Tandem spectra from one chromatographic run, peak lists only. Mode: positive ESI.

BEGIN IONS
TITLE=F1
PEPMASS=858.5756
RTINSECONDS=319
59.062 6
184.074 4
283.022 2
675.496 4
675.520 1
724.536 5
799.517 3
799.539 3
800.504 2
858.578 100
END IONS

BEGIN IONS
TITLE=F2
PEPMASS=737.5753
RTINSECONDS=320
184.072 44
554.488 2
678.494 1
679.507 5
723.554 1
724.529 1
735.193 1
737.578 100
END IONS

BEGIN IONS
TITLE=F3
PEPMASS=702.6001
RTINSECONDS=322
86.098 2
125.000 4
184.073 100
185.076 27
684.554 5
700.301 2
END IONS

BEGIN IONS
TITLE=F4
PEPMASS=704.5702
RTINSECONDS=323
125.000 1
127.004 1
184.073 35
185.076 14
186.077 10
187.081 1
686.553 1
702.572 1
704.569 100
END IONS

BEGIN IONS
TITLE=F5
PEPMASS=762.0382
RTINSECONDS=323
86.097 2
184.073 10
219.174 3
444.214 4
445.227 5
473.281 4
503.297 5
521.314 3
540.474 17
541.474 7
556.448 1
650.411 1
664.469 12
664.486 11
665.474 24
680.433 9
680.453 4
681.435 2
702.490 8
704.569 5
723.545 50
723.577 3
724.544 36
725.772 2
732.020 35
732.530 11
744.506 7
762.039 100
END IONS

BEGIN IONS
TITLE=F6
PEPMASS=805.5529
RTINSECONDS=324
104.107 1
184.072 6
185.079 1
414.274 2
540.476 14
622.485 1
664.468 22
721.207 1
723.540 77
724.555 2
746.493 1
747.525 1
787.533 1
787.598 3
805.547 100
END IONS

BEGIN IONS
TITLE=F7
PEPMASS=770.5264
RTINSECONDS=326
118.122 2
146.982 1
184.073 2
205.156 1
219.171 1
377.257 1
439.232 1
587.464 11
711.459 11
711.491 1
712.542 2
723.528 1
753.531 1
770.533 100
END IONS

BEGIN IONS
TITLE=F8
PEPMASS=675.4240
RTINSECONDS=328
124.999 2
166.063 1
184.072 100
657.537 2
673.228 1
675.424 91
END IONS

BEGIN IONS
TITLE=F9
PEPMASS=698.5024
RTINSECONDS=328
86.101 4
119.083 12
184.072 15
337.270 3
514.450 15
515.386 16
515.463 87
519.357 17
638.446 18
639.456 100
640.464 8
653.441 25
653.476 7
680.535 8
681.419 4
END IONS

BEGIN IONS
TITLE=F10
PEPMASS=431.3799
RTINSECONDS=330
71.088 1
139.073 1
149.096 1
150.099 1
151.075 1
163.112 3
164.115 2
165.090 13
165.117 2
166.094 11
167.069 5
167.096 4
176.114 1
177.089 2
178.094 1
187.109 1
191.108 2
191.135 1
192.110 1
193.113 1
202.133 1
205.122 2
206.126 2
207.102 2
220.141 2
403.350 3
413.364 2
431.380 100
END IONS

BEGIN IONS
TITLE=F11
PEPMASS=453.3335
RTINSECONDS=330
71.090 2
187.036 29
417.381 2
421.361 4
435.326 5
435.381 56
453.335 100
END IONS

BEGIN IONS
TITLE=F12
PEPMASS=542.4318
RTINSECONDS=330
114.066 39
165.089 4
196.973 2
209.011 1
225.004 10
235.028 3
241.000 2
243.019 2
253.035 8
259.015 1
271.047 2
477.279 1
479.408 2
483.252 1
495.296 3
507.334 22
525.353 5
525.904 1
542.431 100
END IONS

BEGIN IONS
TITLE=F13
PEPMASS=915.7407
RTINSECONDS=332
469.330 34
469.365 100
638.498 1
711.525 3
711.549 2
712.562 3
802.530 1
830.535 3
915.741 23
END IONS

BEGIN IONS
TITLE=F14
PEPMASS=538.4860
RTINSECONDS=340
85.028 4
88.116 1
110.063 1
252.267 2
253.048 1
264.268 36
282.280 5
283.267 2
478.428 1
499.221 1
502.495 8
520.508 52
521.480 3
538.480 100
END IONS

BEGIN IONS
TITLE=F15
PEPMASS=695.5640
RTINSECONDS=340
119.087 1
124.998 1
184.073 15
185.073 2
512.504 14
549.477 2
580.542 12
610.327 8
636.430 4
636.499 31
678.609 1
695.568 100
END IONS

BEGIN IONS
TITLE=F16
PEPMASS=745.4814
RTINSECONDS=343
146.980 3
163.110 10
184.072 34
185.078 3
195.006 3
198.090 11
219.176 69
311.315 3
531.440 5
554.488 20
555.491 15
561.498 3
562.506 5
562.528 3
672.404 3
678.481 8
679.490 36
693.443 4
727.585 3
728.452 9
737.553 40
738.565 29
745.489 100
END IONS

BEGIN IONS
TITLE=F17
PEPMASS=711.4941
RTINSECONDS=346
146.980 3
488.479 3
528.474 68
652.467 100
END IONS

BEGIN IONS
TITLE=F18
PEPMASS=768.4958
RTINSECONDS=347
162.953 3
184.072 32
415.249 1
547.464 2
554.502 2
585.429 2
585.507 3
627.534 2
709.419 24
709.494 4
710.588 1
756.560 1
757.552 1
766.016 1
766.041 1
766.086 1
768.492 100
END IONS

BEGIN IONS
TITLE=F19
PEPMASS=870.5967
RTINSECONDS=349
184.073 17
341.300 1
503.304 1
503.328 2
584.318 1
778.529 2
779.527 1
810.482 1
810.516 3
811.449 6
811.532 1
870.602 100
END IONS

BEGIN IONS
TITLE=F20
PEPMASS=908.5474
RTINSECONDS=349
104.105 1
184.072 5
262.048 4
286.991 1
384.150 1
568.340 2
623.517 3
627.531 7
628.539 4
629.549 15
630.542 4
630.569 1
631.551 13
643.486 4
693.483 5
767.470 4
826.530 4
826.565 2
857.031 1
890.674 1
891.572 1
891.599 1
908.540 100
END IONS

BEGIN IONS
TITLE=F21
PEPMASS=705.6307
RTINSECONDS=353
86.098 2
124.999 4
184.073 100
185.076 51
186.077 24
687.570 6
703.309 3
END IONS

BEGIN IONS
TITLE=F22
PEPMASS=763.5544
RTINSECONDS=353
104.109 5
146.982 2
184.074 26
185.078 9
282.036 1
445.218 6
473.792 5
473.821 1
478.324 3
503.293 4
542.492 30
578.518 4
622.456 1
622.493 14
666.486 15
667.483 19
704.006 7
704.506 6
705.589 20
725.554 90
726.550 11
726.578 5
733.539 27
734.044 23
742.464 13
763.551 100
END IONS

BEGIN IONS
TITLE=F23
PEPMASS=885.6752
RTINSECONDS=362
104.107 7
125.000 1
184.073 12
262.051 2
263.052 1
283.017 4
601.510 1
603.536 1
622.486 1
623.492 2
625.512 1
651.536 3
747.480 2
768.543 1
769.466 1
783.575 2
784.577 5
804.553 1
806.562 5
806.601 1
825.538 1
828.558 1
856.028 1
868.525 1
882.760 1
885.668 100
END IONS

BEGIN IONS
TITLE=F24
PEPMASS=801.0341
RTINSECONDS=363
146.984 3
184.072 67
185.075 6
219.174 76
478.338 3
500.313 7
502.259 3
502.330 54
524.316 5
526.322 9
599.507 14
617.501 5
618.519 24
652.445 6
660.911 4
661.432 17
730.600 3
741.493 4
742.511 20
751.569 3
761.439 10
781.528 6
783.567 3
784.512 14
784.535 6
786.435 3
798.565 25
801.038 100
END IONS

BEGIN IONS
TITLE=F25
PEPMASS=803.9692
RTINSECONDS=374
86.097 3
146.982 5
184.073 20
185.076 3
198.090 1
313.276 3
489.234 2
599.503 11
621.485 95
743.062 1
745.478 100
780.555 1
782.573 3
783.575 3
784.578 1
801.964 4
END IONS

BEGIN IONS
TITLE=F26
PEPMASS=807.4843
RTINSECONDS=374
86.098 3
125.000 6
184.073 100
185.076 41
496.339 2
497.344 2
624.507 1
804.974 11
END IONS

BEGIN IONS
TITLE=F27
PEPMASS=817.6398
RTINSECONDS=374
86.097 7
125.000 3
184.073 57
185.076 14
198.088 3
550.323 2
621.486 1
623.496 1
624.522 1
632.556 1
634.486 3
645.482 3
646.488 2
647.491 1
746.572 7
758.469 2
758.492 1
758.559 1
759.580 4
769.473 3
770.477 2
804.541 2
804.562 2
805.556 3
806.567 17
807.571 17
808.566 1
817.642 100
END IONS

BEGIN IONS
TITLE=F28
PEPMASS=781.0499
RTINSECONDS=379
86.097 3
124.999 1
146.981 16
184.073 51
185.076 2
442.231 1
465.240 2
466.242 2
478.340 2
502.327 2
575.504 8
576.505 17
579.531 1
597.484 27
598.489 85
621.484 2
623.489 1
623.512 2
720.148 2
721.477 30
722.481 100
758.569 5
763.609 1
779.021 5
779.056 1
END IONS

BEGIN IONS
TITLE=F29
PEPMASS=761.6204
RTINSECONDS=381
125.000 3
184.073 100
185.076 49
186.078 38
187.080 5
759.131 5
END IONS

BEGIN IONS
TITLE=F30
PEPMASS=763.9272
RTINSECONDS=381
184.073 15
185.076 7
186.077 9
187.081 2
188.079 1
313.272 1
385.274 2
575.500 1
579.534 66
581.512 1
623.504 100
END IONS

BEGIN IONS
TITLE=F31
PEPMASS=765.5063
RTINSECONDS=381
184.074 5
185.074 1
576.504 1
579.536 12
580.538 77
582.514 2
623.506 8
624.507 100
706.509 2
END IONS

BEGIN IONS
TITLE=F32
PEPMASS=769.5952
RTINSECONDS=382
184.073 8
328.293 1
502.330 1
579.535 11
580.539 100
597.485 2
721.476 3
752.553 7
758.570 9
759.576 2
769.589 25
END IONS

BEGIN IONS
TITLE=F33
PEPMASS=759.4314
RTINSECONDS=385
86.098 3
125.000 8
184.073 100
184.958 3
185.075 40
496.341 2
497.344 3
503.334 1
576.508 2
757.132 11
END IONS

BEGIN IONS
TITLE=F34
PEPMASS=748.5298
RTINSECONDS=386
119.084 1
125.001 1
129.054 1
131.085 1
159.116 1
183.120 1
184.074 42
185.076 11
185.134 1
186.079 5
201.162 2
292.298 3
305.285 1
313.273 2
358.129 1
359.259 61
361.274 15
387.293 1
388.262 9
390.277 38
446.301 1
482.265 4
599.497 2
607.509 17
730.517 3
746.113 1
746.144 2
748.536 100
END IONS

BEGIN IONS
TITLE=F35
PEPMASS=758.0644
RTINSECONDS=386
86.098 4
125.000 8
166.063 1
184.074 100
184.957 3
478.329 1
496.340 5
502.330 2
575.504 2
756.130 13
END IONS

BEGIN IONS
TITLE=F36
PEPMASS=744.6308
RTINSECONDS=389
124.999 3
184.073 100
185.076 13
575.508 3
601.521 5
601.585 2
602.524 8
603.527 61
726.602 3
END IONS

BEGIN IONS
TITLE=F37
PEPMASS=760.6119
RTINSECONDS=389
86.097 1
124.999 3
184.073 100
185.076 41
186.077 18
758.131 5
END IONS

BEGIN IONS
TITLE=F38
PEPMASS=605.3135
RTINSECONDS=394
89.018 1
117.009 10
337.270 1
347.179 2
361.096 1
403.234 1
441.300 1
570.455 1
575.303 34
587.553 1
605.315 100
END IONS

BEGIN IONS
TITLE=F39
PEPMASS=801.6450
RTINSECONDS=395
124.999 1
184.073 43
185.078 1
186.078 3
188.079 1
198.087 1
199.091 1
203.145 1
219.174 5
388.298 1
463.328 4
478.329 1
528.346 1
545.408 1
601.522 2
742.474 1
743.581 1
771.475 1
772.589 2
783.629 1
783.655 3
784.587 3
786.577 2
794.574 5
796.585 4
797.579 2
797.596 1
801.647 100
END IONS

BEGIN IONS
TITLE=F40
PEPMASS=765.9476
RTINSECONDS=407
125.000 2
184.073 100
185.075 5
186.077 5
187.080 2
337.276 1
526.327 4
561.525 1
577.519 4
580.537 3
581.543 2
583.522 3
625.518 17
707.500 8
764.094 2
END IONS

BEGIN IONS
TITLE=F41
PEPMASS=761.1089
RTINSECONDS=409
86.098 3
125.000 6
184.073 100
185.076 29
496.341 2
497.344 1
759.139 7
END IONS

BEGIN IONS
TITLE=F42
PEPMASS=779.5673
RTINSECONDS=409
124.999 1
184.074 10
185.076 4
445.267 1
478.259 1
478.329 9
479.334 2
491.304 1
504.270 1
504.345 13
505.353 2
577.519 5
578.521 1
596.542 5
607.560 1
610.531 1
637.542 1
638.434 1
638.547 1
651.442 5
651.935 2
666.288 2
720.532 7
739.459 1
761.591 3
772.501 1
777.039 1
779.560 100
END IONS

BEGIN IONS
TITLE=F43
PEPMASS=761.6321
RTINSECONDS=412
86.098 3
125.000 7
184.073 100
185.076 41
496.340 2
497.343 2
505.348 1
578.523 1
759.138 9
END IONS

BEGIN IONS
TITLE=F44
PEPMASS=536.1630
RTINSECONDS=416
73.050 1
147.065 12
149.044 6
207.031 4
221.082 7
223.064 2
225.043 1
239.095 1
265.018 1
281.051 85
299.061 35
326.968 9
341.021 9
344.984 3
359.032 2
415.037 20
503.106 35
519.139 22
536.163 100
END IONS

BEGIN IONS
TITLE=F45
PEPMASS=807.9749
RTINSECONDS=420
86.097 1
146.981 10
184.073 21
465.237 3
506.360 1
524.311 1
603.534 19
625.516 82
749.510 100
805.976 5
END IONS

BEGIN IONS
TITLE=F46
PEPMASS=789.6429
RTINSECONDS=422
124.999 2
184.073 100
185.076 44
186.077 32
187.080 4
787.069 5
END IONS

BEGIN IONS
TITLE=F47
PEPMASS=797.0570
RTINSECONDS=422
124.999 2
184.073 100
185.075 8
186.077 1
502.331 1
625.515 2
628.540 1
654.554 1
655.557 2
656.561 3
749.512 3
779.639 1
786.601 16
795.071 1
797.054 7
END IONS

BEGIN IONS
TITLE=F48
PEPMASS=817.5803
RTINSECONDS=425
184.073 3
185.075 1
502.331 3
504.318 1
506.360 5
507.377 1
526.327 2
527.327 1
603.540 1
612.546 1
627.529 2
633.519 1
634.523 2
634.547 1
654.552 1
675.438 2
675.951 1
676.540 1
688.267 1
757.517 1
758.519 10
765.472 1
774.510 1
817.586 100
END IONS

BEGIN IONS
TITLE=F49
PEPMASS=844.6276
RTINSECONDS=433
86.098 1
184.073 9
198.084 1
659.592 1
661.550 2
773.653 1
784.545 1
785.545 10
786.601 21
844.618 100
END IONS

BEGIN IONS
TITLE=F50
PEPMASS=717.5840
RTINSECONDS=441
184.073 46
339.286 6
340.291 4
340.299 2
379.278 1
558.555 4
576.511 1
576.536 2
576.561 11
699.584 7
717.589 100
END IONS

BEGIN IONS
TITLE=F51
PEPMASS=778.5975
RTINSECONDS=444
184.071 2
283.264 1
294.317 5
307.299 3
311.291 2
361.274 19
387.290 100
389.306 2
392.293 39
418.309 13
484.285 2
510.296 4
637.554 32
735.520 3
760.567 6
END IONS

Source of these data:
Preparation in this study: Serum lipid extraction.
Run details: method: LC-QTOF positive mode; run type: pooled QC
Dataset: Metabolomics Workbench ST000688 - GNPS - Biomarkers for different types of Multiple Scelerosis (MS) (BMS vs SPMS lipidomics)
